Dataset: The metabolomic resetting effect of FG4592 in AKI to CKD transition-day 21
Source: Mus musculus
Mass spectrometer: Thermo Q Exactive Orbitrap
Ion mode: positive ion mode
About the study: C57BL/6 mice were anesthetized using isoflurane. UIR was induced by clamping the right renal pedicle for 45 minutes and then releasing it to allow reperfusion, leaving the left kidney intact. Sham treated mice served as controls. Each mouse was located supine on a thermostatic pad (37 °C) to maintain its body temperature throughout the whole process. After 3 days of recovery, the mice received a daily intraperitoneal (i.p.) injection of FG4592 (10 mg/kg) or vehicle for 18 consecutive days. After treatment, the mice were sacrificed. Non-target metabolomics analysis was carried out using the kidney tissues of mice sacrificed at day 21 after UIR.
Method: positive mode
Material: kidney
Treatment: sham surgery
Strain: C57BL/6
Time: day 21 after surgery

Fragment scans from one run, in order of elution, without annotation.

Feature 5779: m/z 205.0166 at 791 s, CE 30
149.023 999
57.071 421
131.974 62
113.964 60
150.027 42
167.034 23
154.990 21

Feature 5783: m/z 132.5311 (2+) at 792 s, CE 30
97.010 999
98.008 798
99.513 559
88.005 548
86.097 527
100.510 480
89.002 432
108.518 308
109.515 261
106.015 171
115.964 137
107.013 131
111.020 100
112.018 95
117.960 93
135.970 89
97.512 75
140.975 64

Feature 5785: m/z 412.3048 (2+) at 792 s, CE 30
202.107 999
312.253 732
340.321 705
123.117 636
283.263 615
184.073 460
184.133 295
312.755 266
81.070 173
341.243 153
140.143 150
341.325 147
324.217 141
84.081 123
102.092 118
145.049 98
203.111 96
284.267 86

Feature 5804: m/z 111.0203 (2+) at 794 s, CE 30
87.004 999
97.010 550
88.005 329
96.010 315
113.964 312
88.503 242
131.974 201
69.071 187
98.512 161
115.964 122
106.015 100
87.506 85
133.975 73
98.007 67
89.002 66
55.055 64
99.512 62
108.518 53

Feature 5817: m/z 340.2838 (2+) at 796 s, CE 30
256.144 999
267.123 929
258.170 739
267.185 659
283.263 607
255.136 583
58.066 506
123.117 497
211.086 339
149.060 330
140.143 233
340.284 224
241.133 220
81.070 193
183.092 181
323.185 172
57.071 171
102.092 163

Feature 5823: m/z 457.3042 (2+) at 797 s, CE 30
184.073 999
97.029 412
85.029 405
145.049 242
71.086 198
85.102 150
69.034 149
127.039 141
438.287 130
99.044 130
439.297 109
109.029 57
87.045 55
86.097 54
73.029 50
262.058 50
83.086 47
264.268 46

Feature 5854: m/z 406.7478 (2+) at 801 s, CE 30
184.073 999
478.329 373
335.167 328
86.097 247
119.049 239
264.268 214
360.332 177
333.148 130
71.086 97
57.071 93
479.333 87
95.086 78
81.070 77
83.086 40
333.327 40
109.101 37
361.333 35
331.135 33

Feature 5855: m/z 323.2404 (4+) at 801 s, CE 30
282.279 999
123.117 405
247.242 369
265.252 300
202.107 255
193.138 214
340.320 196
102.092 195
95.086 193
97.101 177
135.117 132
111.117 130
109.101 129
312.253 120
128.107 113
121.101 112
149.132 108
302.196 107

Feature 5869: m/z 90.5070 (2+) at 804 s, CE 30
72.081 999
73.085 51
70.066 48
72.045 38
55.055 27

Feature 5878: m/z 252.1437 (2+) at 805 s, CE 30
201.009 999
98.985 759
57.071 715
71.086 543
170.998 542
95.086 457
211.144 312
81.070 290
85.102 260
109.101 251
159.982 235
219.019 226
83.086 196
202.010 171
67.055 142
69.070 140
182.998 135
144.983 123

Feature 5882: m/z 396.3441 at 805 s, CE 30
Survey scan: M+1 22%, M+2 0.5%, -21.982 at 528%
396.344 999
83.086 6

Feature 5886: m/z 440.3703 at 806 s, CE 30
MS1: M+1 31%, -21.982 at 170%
440.371 999
184.074 6

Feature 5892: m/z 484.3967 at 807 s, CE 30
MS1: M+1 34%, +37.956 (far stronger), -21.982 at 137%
484.397 999
184.073 22
104.107 19
313.272 7
53.934 7

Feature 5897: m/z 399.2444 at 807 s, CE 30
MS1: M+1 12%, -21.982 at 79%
399.244 999
184.073 33
57.071 31
71.086 27
95.086 23
85.102 19
81.070 14
109.101 13
313.273 12
264.268 10

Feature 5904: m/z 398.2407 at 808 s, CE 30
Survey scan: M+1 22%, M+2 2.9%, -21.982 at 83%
398.241 999
184.073 7

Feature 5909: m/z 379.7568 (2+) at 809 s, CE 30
264.268 999
57.071 942
71.086 922
95.086 802
72.081 711
405.214 705
403.214 624
85.102 605
313.273 480
81.070 453
83.086 405
109.101 365
241.021 310
404.217 283
67.055 211
97.101 211
69.071 206
406.215 198

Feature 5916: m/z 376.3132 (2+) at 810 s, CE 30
368.352 999
326.268 941
202.107 736
311.294 721
123.117 549
326.770 435
57.071 426
184.133 365
85.065 340
302.195 283
369.355 247
341.243 213
140.143 203
81.070 198
611.498 183
312.297 174
313.330 162
324.217 135

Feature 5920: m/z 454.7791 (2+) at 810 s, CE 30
240.099 999
184.073 968
104.107 657
313.273 577
86.097 277
288.641 254
187.037 239
504.346 234
314.030 232
506.361 195
95.086 183
71.086 142
189.005 135
81.070 124
289.141 123
203.021 117
109.101 108
314.276 99

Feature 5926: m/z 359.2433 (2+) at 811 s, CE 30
122.097 999
255.107 934
57.071 708
71.086 657
199.045 640
95.086 600
105.070 491
403.213 469
256.108 422
85.102 349
81.070 344
318.921 314
109.101 253
67.055 240
239.113 231
83.086 210
183.051 117
184.074 115

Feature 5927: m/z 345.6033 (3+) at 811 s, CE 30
102.092 999
123.117 865
368.352 682
193.138 479
202.107 472
311.294 339
302.196 312
81.070 295
326.269 205
369.355 166
193.640 118
568.457 111
324.217 103
326.770 99
184.133 82
164.609 78
312.297 73
124.120 73

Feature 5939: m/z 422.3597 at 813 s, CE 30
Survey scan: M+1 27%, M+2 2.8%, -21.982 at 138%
422.360 999
184.074 7

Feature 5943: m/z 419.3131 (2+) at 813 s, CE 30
340.321 999
216.123 945
283.263 763
123.117 747
119.086 440
312.253 430
120.089 426
202.107 407
184.074 226
312.754 209
341.324 200
159.065 194
81.070 192
184.133 184
416.227 169
102.092 168
540.422 163
140.143 157

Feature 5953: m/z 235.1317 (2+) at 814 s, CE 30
188.001 999
57.071 900
193.122 700
186.106 606
92.672 493
95.086 484
170.982 469
164.985 416
71.086 413
127.033 410
194.980 392
194.082 376
81.071 372
230.097 317
177.055 311
92.678 251
166.986 176
83.086 174

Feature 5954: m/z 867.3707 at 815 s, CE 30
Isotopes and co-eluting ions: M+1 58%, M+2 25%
453.167 999
454.170 130
437.193 129
184.073 66

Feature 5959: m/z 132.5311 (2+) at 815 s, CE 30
97.010 999
98.008 812
86.097 656
99.513 564
88.005 525
100.510 482
89.002 450
108.518 297
109.515 268
106.015 167
115.964 144
107.013 135
111.020 107
117.960 93
112.018 88
135.970 81
100.015 74
98.508 72

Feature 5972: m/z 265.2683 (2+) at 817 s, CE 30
256.263 999
132.102 831
57.071 804
71.086 489
97.102 256
83.086 226
247.242 215
361.342 204
85.102 198
95.086 195
81.070 171
257.267 169
69.070 166
135.117 159
109.101 136
274.274 131
121.101 128
111.117 126

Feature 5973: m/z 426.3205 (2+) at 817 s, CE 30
202.107 999
123.117 662
368.352 658
326.268 604
311.294 541
184.073 312
326.770 234
184.133 216
81.070 212
369.355 166
140.143 164
341.243 163
95.086 124
145.049 111
312.297 106
62.061 100
102.092 100
324.216 95

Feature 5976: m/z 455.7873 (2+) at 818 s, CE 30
313.273 999
184.073 784
506.360 638
240.099 451
104.107 451
86.097 293
314.277 230
314.030 219
507.363 215
71.086 205
95.086 201
524.263 149
85.102 133
203.542 132
83.086 129
300.013 122
81.070 120
109.101 120

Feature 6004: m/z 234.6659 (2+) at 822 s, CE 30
186.106 999
127.032 811
230.095 723
193.122 647
95.086 640
57.071 541
60.081 471
81.070 446
194.081 390
67.055 366
194.116 346
109.101 323
193.048 312
69.071 310
71.086 299
188.107 274
104.107 266
170.982 261

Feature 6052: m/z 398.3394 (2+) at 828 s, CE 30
184.073 999
264.268 450
298.310 129
86.097 85
57.071 83
265.272 77
289.215 75
71.086 75
109.101 67
95.086 63
147.116 56
310.310 55
83.086 55
69.071 51
81.070 51
185.076 48
135.117 41
97.101 40
